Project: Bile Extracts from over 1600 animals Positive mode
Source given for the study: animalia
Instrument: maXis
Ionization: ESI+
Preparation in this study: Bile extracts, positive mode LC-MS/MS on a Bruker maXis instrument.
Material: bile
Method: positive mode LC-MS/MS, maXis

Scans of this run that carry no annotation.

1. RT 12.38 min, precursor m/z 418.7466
124.9995 323
163.0147 630
174.9888 190
181.0244 220
184.0738 999
185.0685 120
189.0034 288
190.9985 144
199.0242 129
203.0216 125
217.0203 135
223.0152 119
225.0378 164
229.0333 226
241.0363 117
333.1451 150
334.1536 129
335.1636 224
353.1847 126
358.1663 145
359.1628 905
360.1646 176

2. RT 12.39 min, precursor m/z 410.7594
125.0019 125
155.0145 42
163.0145 173
184.0717 205
216.9765 55
319.1899 51
331.2179 67
335.1497 49
335.1816 64
337.2027 294
343.1914 999
344.1951 175
345.2051 55
355.2052 61
361.2048 358
362.2061 111

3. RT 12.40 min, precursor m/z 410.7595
124.9996 96
163.0145 197
181.0283 75
184.0718 110
216.9780 58
335.1924 66
337.2040 268
338.2058 67
339.2134 68
343.1917 999
344.1962 249
345.1962 69
355.2062 47
361.2055 411
362.2037 70
384.2205 73

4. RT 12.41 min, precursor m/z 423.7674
124.9987 102
163.0140 214
164.0181 59
181.0245 106
184.0724 156
198.9660 49
337.2016 115
339.2235 94
341.1836 49
343.1942 999
344.1919 180
345.2019 116
345.2376 57
346.2141 66
361.2045 373
362.2099 155
363.2165 116
367.1906 383
368.1900 98
369.2087 255
379.1991 52
419.2611 48

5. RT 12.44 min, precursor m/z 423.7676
124.9983 87
151.0121 52
163.0166 297
181.0272 87
184.0733 138
215.0617 42
216.9756 95
331.2167 41
337.2062 88
339.2169 110
343.1925 999
344.2002 203
345.2088 125
357.2240 53
361.2003 308
362.2089 104
363.2228 94
367.1948 336
368.1979 52
369.2058 131
370.1987 47
385.2007 54

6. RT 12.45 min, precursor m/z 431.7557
124.9980 460
163.0102 437
175.0085 143
178.9748 237
181.0276 358
183.0288 138
184.0720 501
187.0006 209
189.0072 148
227.0418 138
241.0668 168
253.0550 144
255.0717 158
335.1497 199
353.1740 201
355.1932 227
357.1506 216
359.1661 999
360.1689 242
361.1839 294
385.1822 300
419.2532 153

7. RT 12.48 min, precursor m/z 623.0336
274.9334 49
287.9472 49
289.9330 79
290.9248 50
311.9522 58
331.9525 119
351.9584 81
353.9551 49
373.9618 74
393.9708 275
413.9742 155
415.9683 203
455.9874 214
457.9741 67
475.9966 214
477.9934 371
478.9813 73
539.9040 64
540.0059 999
541.0117 131
558.0165 303
623.0330 979

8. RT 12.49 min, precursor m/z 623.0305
125.9921 51
269.9384 50
287.9519 43
289.9386 79
291.9410 48
329.9619 42
331.9456 102
332.9438 43
351.9567 69
393.9702 152
413.9771 169
415.9714 145
455.9883 214
457.9834 56
475.9925 216
477.9867 414
478.9929 44
494.0019 42
540.0062 999
541.0095 99
558.0161 339
623.0339 984

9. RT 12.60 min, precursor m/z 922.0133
301.1383 999
302.1424 188
622.0225 48
644.0086 54
922.0161 346

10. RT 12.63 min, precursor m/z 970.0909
254.8989 56
348.9767 66
349.0608 999
350.0586 289
367.0674 66
613.8326 59
622.0401 133
644.0126 328
644.9893 46
645.9954 45
646.7376 46
659.0721 45
701.7335 45
763.1486 72
768.2850 47
781.0742 45

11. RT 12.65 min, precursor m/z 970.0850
179.0042 55
244.9428 56
348.9995 65
349.0592 999
350.0632 352
351.0654 50
390.0889 72
559.3487 51
566.4222 92
622.0074 77
627.5756 51
643.9501 104
644.0135 350
645.0029 87
664.7808 53

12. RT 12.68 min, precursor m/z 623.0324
269.9386 58
287.9409 43
289.9456 78
290.9291 48
291.9323 50
331.9517 119
351.9583 76
353.9536 47
373.9619 56
393.9684 204
395.9652 46
413.9748 146
415.9695 157
455.9877 179
457.9856 71
475.9945 245
477.9896 453
478.9854 64
540.0062 999
541.0070 112
558.0161 364
623.0324 868

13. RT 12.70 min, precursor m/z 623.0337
245.9354 48
287.9438 58
289.9441 73
291.9397 48
329.9594 53
331.9535 132
351.9623 92
353.9559 60
373.9643 64
393.9712 250
395.9680 67
413.9765 137
415.9738 138
455.9848 243
457.9862 59
475.9905 241
477.9897 384
540.0053 999
541.0085 143
558.0176 354
559.0205 44
623.0309 929

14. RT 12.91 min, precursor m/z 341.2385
105.0300 52
152.0673 175
153.0705 180
177.0546 52
228.0891 106
229.0922 102
233.0326 343
241.8549 56
246.0688 62
247.2428 52
251.0479 149
299.2889 66
300.3003 52
327.0070 66
327.0761 999
339.2585 73

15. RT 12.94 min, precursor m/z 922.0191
301.1386 999
302.1502 89
644.0043 78
922.0167 546

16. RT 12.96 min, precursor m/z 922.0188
301.1396 999
302.1439 92
644.0121 57
922.0140 614

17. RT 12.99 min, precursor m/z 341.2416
129.0732 55
149.1314 58
152.0579 85
153.0338 82
153.0633 99
174.0093 50
200.0636 51
215.0016 62
215.0288 135
226.8358 52
228.0914 78
233.0370 295
251.0476 213
309.0541 89
327.0790 999

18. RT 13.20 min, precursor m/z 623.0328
289.9419 67
290.9296 46
291.9363 49
329.9604 49
331.9532 114
333.9493 41
351.9572 98
373.9666 46
393.9702 212
395.9643 54
413.9756 171
415.9698 138
455.9858 201
457.9837 91
475.9926 193
477.9885 433
478.9884 44
540.0063 999
541.0097 133
558.0171 359
559.0209 45
623.0316 988

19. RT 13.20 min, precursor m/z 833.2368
167.0589 332
225.0432 238
226.0461 103
239.0930 893
240.0999 144
241.0970 100
281.0507 143
285.0085 138
295.0906 112
299.0557 727
300.0640 272
301.0608 188
303.0139 111
344.9741 157
355.0230 152
355.0667 999
356.0704 330
357.0593 170
359.0243 339
360.0024 96
373.0768 187
415.0321 230

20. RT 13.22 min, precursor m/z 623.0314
289.9468 58
290.9296 48
291.9413 51
329.9568 43
331.9556 96
333.9527 42
351.9612 98
353.9510 55
393.9702 237
395.9658 55
413.9772 158
415.9723 132
455.9875 190
457.9836 62
475.9931 233
477.9879 393
478.9844 54
540.0063 999
541.0084 133
558.0159 349
559.0191 42
623.0324 844

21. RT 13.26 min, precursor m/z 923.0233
301.0811 87
301.1405 999
302.1475 337
565.9477 56
789.9605 47

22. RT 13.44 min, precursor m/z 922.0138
301.0477 23
301.1392 431
302.1381 70
622.0328 20
643.9896 33
789.9440 43
922.0121 999

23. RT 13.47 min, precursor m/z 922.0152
301.0239 19
301.0726 35
301.1373 318
302.0923 21
302.1443 76
319.1669 22
498.0779 17
789.9980 34
790.9802 20
922.0143 999

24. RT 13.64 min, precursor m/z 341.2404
105.0571 44
109.0965 50
152.0381 46
152.0616 82
153.0707 101
169.9070 54
171.0797 79
192.9600 52
212.9769 52
215.0220 115
221.1957 45
229.1039 68
233.0387 257
251.0457 178
327.0096 59
327.0713 999

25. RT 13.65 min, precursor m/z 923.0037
301.1402 999
302.1418 326
303.1160 48
349.0589 53
644.0049 99
645.0012 45
923.0112 577

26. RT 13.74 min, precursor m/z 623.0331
204.9770 46
287.9460 43
289.9414 76
290.9275 52
291.9345 50
331.9532 112
351.9593 99
353.9537 52
373.9661 57
393.9704 234
395.9633 52
413.9767 135
415.9699 132
455.9859 190
457.9826 64
475.9915 227
477.9901 379
478.9820 50
540.0062 999
541.0090 117
558.0167 318
623.0329 896

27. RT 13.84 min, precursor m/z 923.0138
108.8794 44
301.1423 999
302.1414 133
319.1526 45
474.8374 49
582.9485 44
644.0283 44
677.9205 52
790.0264 88
923.0215 499

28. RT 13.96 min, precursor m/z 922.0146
301.1396 479
302.1352 59
303.1406 45
432.9314 23
514.9509 25
643.9255 24
643.9882 20
644.0249 31
662.7749 20
677.9752 36
767.6721 20
789.9838 20
922.0123 999

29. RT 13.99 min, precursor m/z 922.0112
280.8637 19
301.1383 414
302.1286 45
302.1509 52
321.9205 24
496.4987 19
644.0066 47
677.8901 21
677.9951 23
790.0208 44
922.0172 999

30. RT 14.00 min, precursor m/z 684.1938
149.0506 56
167.0541 84
225.0431 54
239.0868 141
285.0202 51
299.0594 70
299.0853 47
342.0195 45
355.0285 46
355.0719 110
356.0618 45
359.0257 183
360.0122 54
361.0269 48
418.9891 43
429.0794 161
432.0327 43
540.0337 43
602.0091 62
622.0264 999
623.0546 111
624.0175 42
